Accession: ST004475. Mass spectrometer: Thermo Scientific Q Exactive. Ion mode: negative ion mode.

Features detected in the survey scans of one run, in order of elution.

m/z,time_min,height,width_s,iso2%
182.921,5.42,1.0e5,3,-
105.955,5.42,7.3e4,5,-
427.018,5.42,1.9e4,10,-
492.990,5.42,1.8e4,4,-
201.077,5.43,9.7e4,73,-
191.092,5.43,4.7e4,77,-
138.860,5.43,3.8e4,85,-
219.124,5.43,2.2e4,7,-
405.213,5.43,1.9e4,4,-
280.957,5.43,1.7e4,11,-
225.113,5.43,1.6e4,12,-
104.043,5.43,1.5e4,4,-
158.090,5.44,1.9e4,34,-
141.921,5.44,1.6e4,19,-
148.970,5.44,1.6e4,7,-
355.920,5.45,1.6e4,7,-
217.108,5.46,6.0e4,11,-
118.023,5.46,3.9e4,82,-
141.035,5.46,3.6e4,20,-
123.035,5.46,2.2e4,4,-
180.030,5.46,1.6e4,11,-
107.994,5.47,2.4e4,108,-
363.202,5.47,1.9e4,10,-
157.872,5.48,9.5e4,105,-
119.076,5.48,6.0e4,5,-
112.923,5.48,2.7e4,11,-
331.959,5.48,2.6e4,68,-
88.012,5.48,1.9e4,35,-
129.031,5.48,1.5e4,20,-
237.975,5.49,4.1e4,79,-
178.815,5.49,2.9e4,35,-
139.040,5.49,1.9e4,7,-
320.997,5.49,1.7e4,7,-
180.041,5.49,1.7e4,13,-
182.922,5.50,1.0e5,11,-
118.994,5.50,5.8e4,18,-
157.871,5.50,5.7e4,92,-
139.023,5.50,2.1e4,15,-
112.015,5.50,2.0e4,76,-
203.032,5.50,1.8e4,8,-
243.160,5.50,1.8e4,11,-
165.997,5.50,1.7e4,7,-
149.045,5.50,1.6e4,18,-
105.955,5.51,7.2e4,5,-
158.127,5.51,1.5e4,6,-
144.067,5.52,3.7e4,87,-
116.973,5.52,3.6e4,87,-
186.113,5.52,2.2e4,32,-
148.906,5.53,1.0e5,11,-
224.803,5.53,7.4e4,86,-
119.077,5.53,5.8e4,7,-
121.039,5.53,5.4e4,28,-
123.946,5.53,1.9e4,80,-
205.108,5.53,1.8e4,7,-
132.038,5.54,2.1e4,60,-
362.960,5.54,2.1e4,16,-
89.051,5.54,1.9e4,14,-
115.080,5.54,1.5e4,8,-
237.971,5.55,2.4e4,82,-
187.134,5.55,1.6e4,8,-
273.917,5.55,1.6e4,7,-
83.050,5.56,3.1e4,7,-
241.217,5.56,1.8e4,7,-
346.260,5.56,1.8e4,9,-
255.196,5.56,1.6e4,7,-
161.082,5.57,8.7e4,78,-
146.054,5.57,3.2e4,103,-
174.077,5.57,1.7e4,10,-
302.948,5.58,2.2e4,74,-
145.014,5.58,2.1e4,27,-
215.010,5.58,1.9e4,17,-
203.032,5.58,1.9e4,16,-
88.998,5.58,1.8e4,30,-
204.913,5.58,1.6e4,16,-
155.035,5.59,2.1e4,90,-
197.049,5.60,1.6e4,3,-
202.072,5.60,1.4e4,5,-
206.950,5.60,1.4e4,7,-
238.994,5.61,4.7e4,84,-
123.035,5.61,2.9e4,7,-
240.968,5.61,2.3e4,79,-
244.906,5.61,2.3e4,26,-
278.986,5.61,1.8e4,17,-
368.919,5.61,1.6e4,7,-
105.955,5.62,7.0e4,4,-
262.955,5.62,3.8e4,70,-
172.098,5.62,3.0e4,84,-
160.061,5.62,2.7e4,91,-
344.958,5.62,2.3e4,89,-
189.077,5.63,4.9e4,152,-
140.072,5.63,2.4e4,94,-
320.997,5.63,2.0e4,8,-
430.390,5.63,1.9e4,16,-
199.061,5.63,1.9e4,23,-
180.041,5.63,1.9e4,8,-
355.920,5.63,1.5e4,8,-
204.970,5.65,1.5e5,16,-
440.886,5.65,2.1e4,30,-
108.022,5.65,1.8e4,4,-
112.004,5.65,1.7e4,10,-
102.028,5.65,1.6e4,5,-
136.862,5.66,6.7e4,85,-
255.197,5.66,2.0e4,7,-
94.005,5.66,1.9e4,13,-
179.035,5.66,1.8e4,10,-
165.067,5.66,1.8e4,23,-
139.051,5.66,1.7e4,35,-
135.030,5.66,1.4e4,5,-
176.083,5.66,1.4e4,8,-
225.994,5.67,3.0e4,88,-
310.878,5.67,2.0e4,17,-
72.009,5.67,1.8e4,11,-
74.033,5.67,1.7e4,11,-
148.906,5.68,1.0e5,5,-
163.046,5.68,1.5e4,5,-
123.858,5.69,2.0e4,83,-
127.051,5.69,1.6e4,17,-
234.860,5.69,1.4e4,5,-
220.944,5.70,2.6e4,105,-
299.259,5.70,1.9e4,38,-
269.139,5.70,1.8e4,7,-
236.980,5.70,1.5e4,8,-
112.947,5.70,1.5e4,5,-
166.023,5.70,1.4e4,6,-
115.001,5.70,1.4e4,6,-
119.077,5.71,3.1e4,4,-
123.035,5.71,2.1e4,8,-
124.002,5.71,1.9e4,41,-
106.025,5.71,1.8e4,4,-
86.025,5.71,1.8e4,3,-
115.015,5.71,1.8e4,10,-
339.200,5.71,1.6e4,8,-
321.155,5.71,1.6e4,14,-
326.188,5.71,1.6e4,11,-
162.020,5.72,2.2e4,87,-
137.061,5.72,1.7e4,13,-
217.108,5.73,5.3e4,70,-
186.085,5.73,2.1e4,3,-
287.150,5.73,2.0e4,23,-
161.885,5.73,1.6e4,17,-
86.025,5.74,3.4e4,13,-
116.072,5.74,1.8e4,25,-
139.904,5.74,1.6e4,5,-
123.009,5.75,1.7e4,19,-
92.025,5.75,1.4e4,2,-
253.145,5.75,1.4e4,5,-
213.113,5.76,2.0e4,66,-
280.957,5.77,1.7e4,18,-
154.942,5.78,2.9e4,23,-
130.087,5.78,2.0e4,39,-
241.217,5.78,1.5e4,11,-
112.004,5.78,1.5e4,5,-
179.035,5.78,1.4e4,3,-
318.974,5.79,4.0e4,84,-
123.035,5.79,2.5e4,10,-
157.054,5.79,1.5e4,32,-
147.066,5.80,5.8e4,96,-
97.931,5.80,2.0e4,50,-
203.032,5.80,1.9e4,7,-
89.926,5.80,1.6e4,8,-
159.030,5.80,1.4e4,10,-
204.970,5.81,1.5e5,7,-
105.955,5.81,8.5e4,4,-
122.025,5.81,4.9e4,4,-
124.040,5.81,2.2e4,26,-
148.906,5.82,1.0e5,11,-
217.836,5.82,2.4e4,89,-
243.160,5.82,1.7e4,12,-
299.150,5.82,1.7e4,4,-
140.036,5.82,1.6e4,12,-
167.046,5.82,1.5e4,5,-
113.036,5.82,1.5e4,5,-
206.950,5.83,1.8e4,8,-
167.851,5.83,1.7e4,7,-
227.093,5.83,1.7e4,10,-
129.006,5.83,1.7e4,8,-
125.024,5.83,1.5e4,7,-
91.030,5.84,2.3e4,30,-
144.024,5.84,2.1e4,29,-
137.072,5.84,1.7e4,10,-
163.046,5.84,1.7e4,8,-
92.025,5.84,1.6e4,5,-
114.936,5.85,1.5e5,5,-
273.917,5.85,1.5e4,4,-
122.025,5.86,4.7e4,23,-
92.034,5.86,3.1e4,94,-
155.108,5.86,1.6e4,10,-
201.983,5.86,1.6e4,8,-
286.974,5.87,1.2e5,155,-
182.922,5.87,9.8e4,17,-
345.016,5.87,6.9e4,87,-
123.036,5.87,2.4e4,11,-
199.009,5.87,2.2e4,14,-
186.085,5.87,2.0e4,8,-
245.984,5.87,1.7e4,13,-
247.938,5.87,1.7e4,9,-
260.122,5.88,2.0e4,12,-
142.925,5.88,1.5e4,8,-
160.070,5.88,1.4e4,4,-
224.023,5.89,7.0e4,84,-
